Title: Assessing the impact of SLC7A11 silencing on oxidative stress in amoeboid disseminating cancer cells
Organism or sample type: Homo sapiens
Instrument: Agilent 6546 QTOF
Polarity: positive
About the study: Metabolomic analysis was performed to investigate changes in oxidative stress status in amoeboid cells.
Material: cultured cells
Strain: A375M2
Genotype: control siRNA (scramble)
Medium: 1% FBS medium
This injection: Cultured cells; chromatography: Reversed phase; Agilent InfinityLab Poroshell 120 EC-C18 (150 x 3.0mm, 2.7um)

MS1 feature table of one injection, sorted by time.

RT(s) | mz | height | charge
580 | 1013.997 | 5.3e3 | 1
580 | 143.081 | 5.2e3 | -
581 | 370.105 | 2.2e4 | 1
581 | 267.078 | 2.0e4 | -
581 | 291.094 | 2.0e4 | 1
581 | 405.524 | 1.1e4 | 2
581 | 272.184 | 8.2e3 | -
581 | 275.567 | 6.9e3 | -
581 | 986.002 | 6.8e3 | 1
581 | 633.464 | 6.5e3 | 1
581 | 127.072 | 6.5e3 | -
581 | 758.109 | 6.1e3 | 1
581 | 386.552 | 5.6e3 | -
582 | 277.078 | 1.2e4 | -
582 | 800.090 | 9.1e3 | 1
582 | 317.236 | 7.8e3 | -
582 | 521.255 | 6.2e3 | -
583 | 287.068 | 1.8e4 | -
583 | 541.278 | 5.1e3 | -
584 | 147.091 | 2.2e4 | -
584 | 451.213 | 1.7e4 | 1
584 | 569.221 | 1.5e4 | 1
584 | 266.137 | 5.6e3 | -
584 | 428.842 | 5.2e3 | -
585 | 121.050 | 6.4e3 | -
586 | 302.891 | 1.1e4 | -
587 | 239.966 | 1.1e4 | -
587 | 251.101 | 8.5e3 | 1
587 | 497.234 | 8.1e3 | -
587 | 118.927 | 7.5e3 | -
587 | 218.910 | 6.4e3 | -
587 | 118.122 | 6.2e3 | -
588 | 476.304 | 2.4e4 | 1
588 | 450.809 | 9.0e3 | -
588 | 171.112 | 6.9e3 | -
588 | 396.888 | 6.5e3 | -
588 | 459.277 | 5.7e3 | -
589 | 429.142 | 1.1e4 | 1
589 | 604.790 | 7.3e3 | -
589 | 353.195 | 6.3e3 | -
589 | 102.091 | 5.5e3 | -
590 | 304.886 | 7.5e3 | -
590 | 103.955 | 5.6e3 | -
591 | 298.869 | 1.7e4 | -
591 | 196.916 | 1.3e4 | -
591 | 117.930 | 1.2e4 | -
591 | 230.889 | 7.1e3 | -
591 | 414.840 | 7.1e3 | -
591 | 264.131 | 6.0e3 | -
591 | 352.337 | 5.7e3 | -
591 | 156.080 | 5.7e3 | -
592 | 246.933 | 1.8e4 | -
592 | 565.280 | 7.7e3 | -
592 | 326.115 | 6.2e3 | -
592 | 585.305 | 5.2e3 | -
593 | 218.939 | 1.9e4 | -
593 | 619.412 | 1.0e4 | -
594 | 198.940 | 2.1e4 | -
594 | 613.247 | 1.3e4 | 1
594 | 264.898 | 5.6e3 | -
595 | 171.098 | 2.3e4 | -
595 | 258.881 | 9.9e3 | -
595 | 326.867 | 5.5e3 | -
595 | 320.851 | 5.5e3 | -
596 | 495.239 | 1.5e4 | 1
596 | 300.215 | 1.3e4 | -
596 | 144.174 | 9.9e3 | -
597 | 269.112 | 8.0e3 | -
597 | 343.128 | 6.3e3 | -
598 | 541.259 | 8.5e3 | -
598 | 498.802 | 8.3e3 | 2
598 | 236.909 | 5.8e3 | -
598 | 503.304 | 5.7e3 | -
598 | 239.125 | 5.4e3 | -
598 | 228.923 | 5.4e3 | -
599 | 334.221 | 1.8e4 | -
599 | 118.946 | 7.1e3 | -
600 | 626.770 | 7.6e3 | -
600 | 158.968 | 7.5e3 | -
600 | 416.226 | 5.4e3 | -
601 | 394.851 | 6.1e3 | -
602 | 214.927 | 1.7e4 | -
602 | 288.179 | 1.2e4 | -
602 | 609.307 | 7.9e3 | -
602 | 410.816 | 5.6e3 | -
603 | 109.942 | 9.3e3 | -
603 | 370.159 | 6.0e3 | -
603 | 215.921 | 5.5e3 | -
603 | 320.157 | 5.3e3 | -
604 | 202.085 | 1.1e4 | -
604 | 110.008 | 7.1e3 | -
604 | 1263.346 | 5.6e3 | -
605 | 275.105 | 2.4e4 | 1
605 | 297.086 | 1.9e4 | -
605 | 372.870 | 7.7e3 | -
605 | 732.495 | 6.1e3 | -
605 | 133.031 | 5.8e3 | -
605 | 100.963 | 5.7e3 | -
605 | 1123.185 | 5.4e3 | -
606 | 295.125 | 1.4e4 | -
606 | 539.265 | 1.3e4 | 1
606 | 186.057 | 6.3e3 | -
606 | 1263.332 | 5.5e3 | -
607 | 585.284 | 1.2e4 | -
608 | 491.296 | 5.1e3 | -
609 | 818.945 | 1.5e4 | 2
609 | 744.681 | 1.3e4 | -
609 | 453.342 | 1.2e4 | -
609 | 819.244 | 1.2e4 | -
609 | 1023.798 | 8.5e3 | -
609 | 821.243 | 7.5e3 | -
609 | 1169.626 | 6.0e3 | -
610 | 290.195 | 1.6e4 | -
610 | 819.044 | 1.6e4 | -
610 | 101.070 | 1.5e4 | -
610 | 819.146 | 1.2e4 | -
610 | 115.086 | 1.2e4 | -
610 | 1023.670 | 1.1e4 | -
610 | 229.154 | 1.1e4 | -
610 | 744.861 | 1.1e4 | -
610 | 471.058 | 1.0e4 | -
610 | 818.844 | 9.7e3 | 2
610 | 112.112 | 8.7e3 | -
610 | 1023.556 | 8.4e3 | -
610 | 653.333 | 8.3e3 | -
610 | 144.065 | 8.0e3 | -
610 | 1023.301 | 7.9e3 | 2
610 | 267.119 | 6.5e3 | -
610 | 176.979 | 6.2e3 | -
610 | 1023.933 | 5.9e3 | -
610 | 859.358 | 5.8e3 | -
610 | 113.070 | 5.2e3 | -
610 | 493.038 | 5.2e3 | -
610 | 912.385 | 5.1e3 | 3
611 | 714.809 | 2.0e4 | -
611 | 279.130 | 1.9e4 | -
611 | 714.642 | 1.8e4 | -
611 | 859.565 | 1.6e4 | -
611 | 714.559 | 1.5e4 | 3
611 | 910.047 | 1.4e4 | -
611 | 334.115 | 1.3e4 | -
611 | 301.112 | 1.3e4 | -
611 | 1224.518 | 1.2e4 | -
611 | 954.848 | 1.2e4 | 3
611 | 859.462 | 1.1e4 | 2
611 | 251.101 | 1.1e4 | -
611 | 1224.664 | 1.1e4 | -
611 | 1224.374 | 1.1e4 | -
611 | 859.760 | 1.1e4 | -
611 | 781.425 | 1.1e4 | -
611 | 781.699 | 1.0e4 | -
611 | 909.825 | 1.0e4 | 3
611 | 857.065 | 9.8e3 | 1
611 | 781.517 | 9.6e3 | -
611 | 1074.200 | 9.5e3 | -
611 | 1023.682 | 9.2e3 | -
611 | 744.770 | 8.8e3 | -
611 | 1071.958 | 8.2e3 | -
611 | 861.663 | 7.9e3 | -
611 | 715.060 | 7.6e3 | -
611 | 875.162 | 7.5e3 | -
611 | 1224.801 | 7.0e3 | -
611 | 1224.240 | 6.8e3 | -
611 | 974.621 | 6.7e3 | -
611 | 1074.452 | 6.5e3 | -
611 | 795.420 | 6.3e3 | -
611 | 1076.945 | 6.2e3 | -
611 | 744.952 | 5.5e3 | -
611 | 909.721 | 5.5e3 | 3
611 | 716.639 | 5.4e3 | -
611 | 1169.774 | 5.3e3 | -
611 | 971.954 | 5.1e3 | 3
612 | 952.406 | 2.5e4 | 3
612 | 714.726 | 2.4e4 | -
612 | 779.335 | 2.3e4 | -
612 | 190.179 | 2.2e4 | -
612 | 1071.455 | 2.0e4 | -
612 | 857.166 | 1.8e4 | -
612 | 779.881 | 1.7e4 | -
612 | 1071.330 | 1.5e4 | 2
612 | 859.768 | 1.4e4 | -
612 | 954.959 | 1.4e4 | -
612 | 781.606 | 1.4e4 | -
612 | 952.294 | 1.3e4 | 3
612 | 859.666 | 1.3e4 | -
612 | 779.974 | 1.3e4 | -
612 | 781.788 | 1.2e4 | -
612 | 857.867 | 1.2e4 | -
612 | 1071.205 | 1.1e4 | 2
612 | 779.243 | 1.1e4 | -
612 | 780.066 | 9.9e3 | -
612 | 142.158 | 9.6e3 | -
612 | 955.293 | 8.8e3 | -
612 | 1074.330 | 8.7e3 | -
612 | 781.882 | 8.5e3 | -
612 | 957.397 | 8.4e3 | -
612 | 957.292 | 8.4e3 | -
612 | 959.843 | 8.3e3 | -
612 | 659.826 | 8.2e3 | -
612 | 1071.073 | 7.7e3 | 1
